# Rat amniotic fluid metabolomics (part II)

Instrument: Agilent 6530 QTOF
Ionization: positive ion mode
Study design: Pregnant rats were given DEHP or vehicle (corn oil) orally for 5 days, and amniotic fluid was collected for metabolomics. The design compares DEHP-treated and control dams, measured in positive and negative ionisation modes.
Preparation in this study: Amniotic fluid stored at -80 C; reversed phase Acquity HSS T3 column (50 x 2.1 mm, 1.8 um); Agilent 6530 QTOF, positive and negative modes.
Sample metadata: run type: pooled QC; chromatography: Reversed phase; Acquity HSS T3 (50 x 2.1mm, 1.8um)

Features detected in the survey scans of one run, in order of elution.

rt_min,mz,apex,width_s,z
22.75,669.462,4.7e3,10,-
22.76,589.433,3.1e4,4,1
22.76,677.478,1.7e4,7,-
22.76,721.508,1.2e4,4,-
22.76,704.491,4.7e3,3,-
22.78,242.211,1.9e4,3,-
22.78,145.955,1.8e4,5,-
22.78,250.178,1.8e4,3,-
22.78,221.174,1.7e4,3,-
22.78,252.643,1.6e4,3,-
22.78,140.995,1.4e4,5,-
22.78,423.346,1.3e4,3,-
22.78,387.185,1.1e4,3,-
22.78,222.181,6.6e3,3,-
22.78,116.986,6.6e3,5,-
22.78,141.962,5.2e3,5,-
22.78,226.181,4.6e3,2,-
22.78,212.640,4.4e3,2,-
22.78,127.957,4.1e3,14,-
22.78,243.211,3.9e3,2,-
22.78,369.212,2.7e4,2,-
22.78,331.263,2.2e4,3,1
22.78,99.969,1.7e4,5,-
22.78,167.013,1.4e4,6,-
22.78,597.369,9.9e3,4,-
22.78,273.666,8.9e3,3,2
22.78,185.109,8.7e3,3,-
22.78,101.965,6.6e3,5,-
22.78,142.992,6.2e3,5,-
22.78,664.456,5.2e3,4,1
22.78,213.640,4.6e3,5,-
22.79,571.427,6.8e3,8,-
22.79,129.979,4.3e3,5,-
22.80,289.193,2.9e4,5,2
22.80,694.467,4.9e3,6,-
22.80,288.672,4.8e3,3,-
22.81,537.411,2.7e4,4,-
22.81,223.170,1.9e4,6,1
22.81,595.368,1.1e4,6,1
22.81,385.236,7.7e3,3,-
